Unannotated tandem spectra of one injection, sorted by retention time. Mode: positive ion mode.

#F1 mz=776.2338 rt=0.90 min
223.0651 = 159
281.0530 = 284
297.0840 = 181
341.0193 = 107
355.0714 = 470
371.1031 = 1000
372.1041 = 141
429.0901 = 339
445.1214 = 389
503.1086 = 200

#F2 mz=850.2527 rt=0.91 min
281.0531 = 219
355.0715 = 708
371.1028 = 1000
372.1033 = 149
429.0894 = 307
445.1206 = 428
550.4935 = 145
551.5025 = 173
576.5093 = 195
577.5180 = 298

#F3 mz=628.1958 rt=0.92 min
223.0655 = 473
262.2545 = 465
264.2701 = 199
281.0528 = 169
297.0842 = 162
355.0717 = 983
371.1030 = 1000
372.1039 = 158
429.0900 = 225
445.1216 = 152

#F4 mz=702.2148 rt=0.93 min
223.0626 = 303
281.0502 = 261
297.0812 = 203
341.0169 = 142
355.0690 = 812
371.1000 = 1000
372.1010 = 203
429.0875 = 597
430.0877 = 167
445.1176 = 541

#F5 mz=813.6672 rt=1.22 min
184.0727 = 1000
185.0743 = 61

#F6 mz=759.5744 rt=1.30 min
184.0729 = 1000
185.0759 = 107
759.5727 = 824

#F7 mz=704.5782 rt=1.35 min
184.0723 = 1000
185.0747 = 157
704.5757 = 269

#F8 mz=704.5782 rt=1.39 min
184.0724 = 1000
185.0765 = 168
704.5763 = 226

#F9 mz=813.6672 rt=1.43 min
184.0724 = 1000
185.0753 = 61
813.6791 = 347

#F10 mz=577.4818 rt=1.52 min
207.1739 = 435
234.1840 = 367
240.1025 = 438
279.2315 = 657
289.2134 = 449
405.3751 = 682
520.3409 = 985
559.4686 = 1000
560.4742 = 400
577.4857 = 587

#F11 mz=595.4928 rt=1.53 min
104.1073 = 429
184.0726 = 1000
185.1167 = 516
245.1898 = 517
279.2273 = 971
297.2462 = 407
301.1476 = 490
352.2964 = 492
531.4609 = 539
559.4677 = 696

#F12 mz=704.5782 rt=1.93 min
184.0726 = 1000
185.0762 = 114
704.5770 = 183

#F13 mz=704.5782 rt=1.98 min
184.0726 = 1000
185.0769 = 131
704.5774 = 221

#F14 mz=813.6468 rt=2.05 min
184.0724 = 1000
185.0759 = 103

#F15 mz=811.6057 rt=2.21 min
184.0727 = 990
185.0755 = 94
811.6028 = 1000

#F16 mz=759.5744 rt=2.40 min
184.0728 = 1000
185.0759 = 117
759.5729 = 929

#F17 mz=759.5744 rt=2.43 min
184.0728 = 1000
185.0761 = 112
759.5740 = 922

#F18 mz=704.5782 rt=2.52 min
184.0724 = 1000
185.0751 = 174
704.5750 = 209

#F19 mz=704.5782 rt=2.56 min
184.0726 = 1000
185.0757 = 137
704.5767 = 219

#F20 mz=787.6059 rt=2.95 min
184.0727 = 941
185.0759 = 117
787.6038 = 1000

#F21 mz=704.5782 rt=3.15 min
184.0725 = 1000
185.0759 = 175
704.5768 = 223

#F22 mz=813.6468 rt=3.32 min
184.0724 = 1000
185.0756 = 81

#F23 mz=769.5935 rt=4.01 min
184.0727 = 1000
185.0758 = 125
769.5914 = 695

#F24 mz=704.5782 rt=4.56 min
184.0729 = 1000
185.0758 = 151
704.5773 = 212

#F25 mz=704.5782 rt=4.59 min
184.0729 = 1000
185.0759 = 153
704.5775 = 239

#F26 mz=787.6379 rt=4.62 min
184.0727 = 1000
185.0755 = 65

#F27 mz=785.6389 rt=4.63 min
184.0728 = 1000
185.0757 = 45
785.6503 = 236

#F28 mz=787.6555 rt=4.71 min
184.0729 = 1000
185.0752 = 62
787.6631 = 333

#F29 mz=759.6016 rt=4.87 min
184.0730 = 1000
185.0756 = 72

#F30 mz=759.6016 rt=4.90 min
184.0729 = 1000
185.0767 = 63

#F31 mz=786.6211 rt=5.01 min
184.0728 = 1000
185.0759 = 66

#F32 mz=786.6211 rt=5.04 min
184.0729 = 1000
185.0755 = 68

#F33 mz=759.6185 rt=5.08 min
184.0727 = 1000
185.0763 = 67

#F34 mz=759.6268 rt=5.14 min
184.0729 = 1000
185.0754 = 57
759.6340 = 229

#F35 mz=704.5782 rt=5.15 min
184.0732 = 1000
185.0762 = 142
704.5781 = 215

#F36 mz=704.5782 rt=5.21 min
184.0730 = 1000
185.0761 = 147
704.5781 = 214

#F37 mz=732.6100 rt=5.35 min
184.0727 = 1000
185.0761 = 130
732.6077 = 275

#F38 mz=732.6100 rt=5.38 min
184.0726 = 1000
185.0755 = 148
732.6080 = 276

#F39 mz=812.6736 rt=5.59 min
184.0731 = 1000
185.0762 = 57
812.6725 = 228

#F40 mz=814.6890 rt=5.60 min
184.0731 = 1000
185.0763 = 96
814.6881 = 412

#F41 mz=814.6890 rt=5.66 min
184.0728 = 1000
185.0761 = 94
814.6870 = 387

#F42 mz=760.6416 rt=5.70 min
184.0729 = 1000
185.0759 = 136
760.6385 = 318

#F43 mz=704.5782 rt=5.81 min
184.0730 = 1000
185.0761 = 143
704.5775 = 213

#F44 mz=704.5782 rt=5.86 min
184.0728 = 1000
185.0758 = 145
704.5782 = 211

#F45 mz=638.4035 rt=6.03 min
184.0729 = 1000
620.3899 = 31
638.4010 = 511

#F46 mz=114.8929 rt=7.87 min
68.0494 = 1000
68.0807 = 51
70.2967 = 65

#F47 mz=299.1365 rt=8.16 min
156.0418 = 662
182.0564 = 1000
183.0607 = 72

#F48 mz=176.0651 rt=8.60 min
58.0668 = 381
60.0807 = 368
75.0451 = 191
176.0651 = 1000

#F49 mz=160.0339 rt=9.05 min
45.0321 = 34
58.0652 = 178
88.0761 = 1000
100.0761 = 90
160.0354 = 316

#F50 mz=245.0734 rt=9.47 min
70.0664 = 138
116.0695 = 76
125.0316 = 133
133.0886 = 60
140.0674 = 260
159.0800 = 62
160.0959 = 124
198.1092 = 45
211.0793 = 156
245.0712 = 1000

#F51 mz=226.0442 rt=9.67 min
46.9865 = 132
90.9767 = 195
117.9805 = 12
118.9953 = 61
124.0754 = 77
135.1170 = 60
211.0512 = 113
226.0424 = 1000

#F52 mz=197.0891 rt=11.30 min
58.0633 = 329
59.0678 = 1000
96.0621 = 174
105.0691 = 249
111.0640 = 375
140.1045 = 773
140.1387 = 262
152.0656 = 286

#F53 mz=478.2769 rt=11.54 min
45.0437 = 65
116.0670 = 80
120.0812 = 82
129.1036 = 114
157.1075 = 78
175.1188 = 67
190.0986 = 109
305.1558 = 76
461.2543 = 87
478.2758 = 1000

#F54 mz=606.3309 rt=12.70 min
86.0966 = 42
110.0714 = 59
166.0602 = 229
223.1534 = 87
234.1217 = 146
251.1488 = 489
437.2260 = 78
549.7865 = 194
550.2877 = 106
606.3297 = 1000

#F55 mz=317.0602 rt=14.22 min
182.0415 = 136
183.0460 = 97
190.0925 = 81
211.0722 = 145
213.0433 = 257
227.0624 = 108
255.0578 = 211
257.0450 = 77
271.0493 = 1000
299.0424 = 350

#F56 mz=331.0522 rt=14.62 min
124.0056 = 135
128.0006 = 124
139.0539 = 117
179.0482 = 139
181.0631 = 198
207.0431 = 686
225.0538 = 645
251.0327 = 550
269.0441 = 1000
287.0532 = 461

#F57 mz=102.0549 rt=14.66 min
56.0490 = 368
56.3794 = 331
56.4527 = 56
72.9354 = 1000

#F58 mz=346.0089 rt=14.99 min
112.0986 = 1000
113.1045 = 245
187.0509 = 213
197.0351 = 302
199.0150 = 266
212.0243 = 240
213.0285 = 211
215.0470 = 226
258.0269 = 615
303.0253 = 279

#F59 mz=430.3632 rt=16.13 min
45.0335 = 202
45.0455 = 1000
46.0482 = 308
93.9949 = 105
113.0570 = 72
185.1552 = 180
302.1114 = 46
311.2908 = 52
332.9396 = 221
332.9799 = 30

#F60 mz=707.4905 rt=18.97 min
45.0451 = 1000
619.9306 = 35
663.4434 = 65
707.4881 = 369

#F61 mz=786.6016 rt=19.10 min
104.1065 = 54
184.0714 = 1000
786.5966 = 682

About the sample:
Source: Homo sapiens
Mass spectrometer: 6545 Q-TOF LC/MS
Project: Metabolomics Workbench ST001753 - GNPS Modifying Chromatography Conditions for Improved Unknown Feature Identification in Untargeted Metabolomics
